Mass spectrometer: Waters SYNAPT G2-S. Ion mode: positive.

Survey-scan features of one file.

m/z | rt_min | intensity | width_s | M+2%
848.599 | 9.56 | 2.7e3 | 26 | -
802.595 | 9.56 | 2.7e3 | 33 | -
609.718 | 9.56 | 2.4e3 | 22 | -
612.713 | 9.56 | 2.1e3 | 26 | -
804.594 | 9.56 | 2.0e3 | 30 | -
224.820 | 9.56 | 1.6e3 | 30 | -
176.895 | 9.62 | 3.0e3 | 26 | -
767.740 | 9.62 | 2.6e3 | 17 | -
786.706 | 9.62 | 1.9e3 | 21 | -
514.737 | 9.62 | 1.5e3 | 22 | -
722.725 | 9.70 | 7.1e3 | 33 | -
637.743 | 9.70 | 7.0e3 | 26 | -
726.808 | 9.70 | 6.7e3 | 12 | -
250.912 | 9.70 | 5.7e3 | 17 | -
192.906 | 9.70 | 5.6e3 | 22 | -
626.747 | 9.70 | 5.0e3 | 26 | -
696.787 | 9.70 | 3.7e3 | 25 | -
351.068 | 9.70 | 3.5e3 | 17 | -
388.860 | 9.76 | 7.8e3 | 22 | -
566.706 | 9.76 | 7.7e3 | 33 | -
512.738 | 9.76 | 7.6e3 | 30 | -
764.659 | 9.76 | 7.3e3 | 26 | -
528.770 | 9.76 | 5.4e3 | 30 | -
775.650 | 9.76 | 4.7e3 | 17 | -
724.721 | 9.76 | 4.5e3 | 22 | -
292.881 | 9.76 | 4.5e3 | 22 | -
648.651 | 9.76 | 4.3e3 | 33 | -
430.793 | 9.76 | 4.2e3 | 33 | -
788.559 | 9.76 | 3.4e3 | 30 | -
786.564 | 9.76 | 3.2e3 | 33 | -
706.617 | 9.76 | 2.6e3 | 33 | -
572.780 | 9.76 | 2.6e3 | 17 | -
416.760 | 9.76 | 2.1e3 | 26 | -
508.665 | 9.84 | 7.7e3 | 21 | -
372.751 | 9.84 | 7.6e3 | 16 | -
468.730 | 9.84 | 7.5e3 | 42 | -
591.609 | 9.84 | 7.2e3 | 21 | -
552.674 | 9.84 | 5.5e3 | 16 | -
606.642 | 9.84 | 5.4e3 | 37 | -
470.728 | 9.84 | 4.8e3 | 33 | -
510.662 | 9.84 | 4.4e3 | 21 | -
688.586 | 9.84 | 4.1e3 | 37 | -
704.616 | 9.84 | 3.9e3 | 33 | -
650.650 | 9.84 | 3.8e3 | 30 | -
690.584 | 9.84 | 3.7e3 | 21 | -
608.640 | 9.84 | 3.3e3 | 33 | -
744.552 | 9.84 | 2.5e3 | 33 | -
456.694 | 9.84 | 2.5e3 | 21 | -
834.857 | 9.91 | 3.9e3 | 12 | -
705.130 | 9.91 | 1.4e3 | 24 | -
320.074 | 9.97 | 7.6e3 | 16 | -
316.175 | 9.97 | 6.7e3 | 17 | -
369.248 | 9.97 | 6.2e3 | 42 | -
358.029 | 9.97 | 5.6e3 | 16 | -
118.086 | 9.97 | 5.5e3 | 17 | -
189.123 | 9.97 | 5.2e3 | 12 | -
230.099 | 9.97 | 3.8e3 | 26 | -
170.092 | 9.97 | 3.1e3 | 51 | -
264.106 | 9.97 | 2.1e3 | 21 | -
514.533 | 9.97 | 1.4e3 | 17 | -
541.259 | 9.97 | 9.6e2 | 21 | -
333.086 | 10.05 | 6.7e3 | 17 | -
262.128 | 10.05 | 4.8e3 | 21 | -
371.041 | 10.05 | 4.2e3 | 17 | -
171.149 | 10.05 | 3.1e3 | 47 | -
307.043 | 10.05 | 2.5e3 | 30 | -
188.176 | 10.05 | 2.4e3 | 21 | -
241.154 | 10.05 | 2.3e3 | 33 | -
534.294 | 10.05 | 2.1e3 | 33 | -
283.063 | 10.05 | 1.8e3 | 21 | -
390.186 | 10.05 | 1.7e3 | 38 | -
409.181 | 10.05 | 1.6e3 | 51 | -
321.130 | 10.05 | 1.5e3 | 17 | -
334.337 | 10.05 | 1.4e3 | 21 | -
439.192 | 10.05 | 1.4e3 | 17 | -
178.107 | 10.05 | 1.4e3 | 26 | -
409.281 | 10.05 | 1.4e3 | 30 | -
558.364 | 10.05 | 1.4e3 | 29 | -
483.217 | 10.05 | 1.2e3 | 30 | -
326.377 | 10.05 | 1.0e3 | 16 | -
453.208 | 10.05 | 9.9e2 | 21 | -
754.780 | 10.11 | 5.6e3 | 21 | -
100.076 | 10.11 | 2.6e3 | 33 | -
823.397 | 10.11 | 2.1e3 | 17 | -
281.051 | 10.11 | 1.7e3 | 72 | -
842.360 | 10.11 | 1.5e3 | 22 | -
497.235 | 10.11 | 1.3e3 | 21 | -
341.018 | 10.11 | 1.2e3 | 51 | -
836.356 | 10.19 | 2.1e3 | 21 | -
824.390 | 10.19 | 1.2e3 | 30 | -
216.123 | 10.25 | 3.8e3 | 17 | -
527.244 | 10.25 | 3.2e3 | 14 | -
290.063 | 10.25 | 2.9e3 | 42 | -
268.052 | 10.25 | 2.8e3 | 38 | -
186.106 | 10.25 | 2.7e3 | 59 | -
357.250 | 10.25 | 1.5e3 | 17 | -
192.123 | 10.25 | 1.5e3 | 26 | -
283.122 | 10.34 | 8.0e3 | 25 | -
304.198 | 10.34 | 7.0e3 | 21 | -
234.097 | 10.34 | 5.3e3 | 35 | -
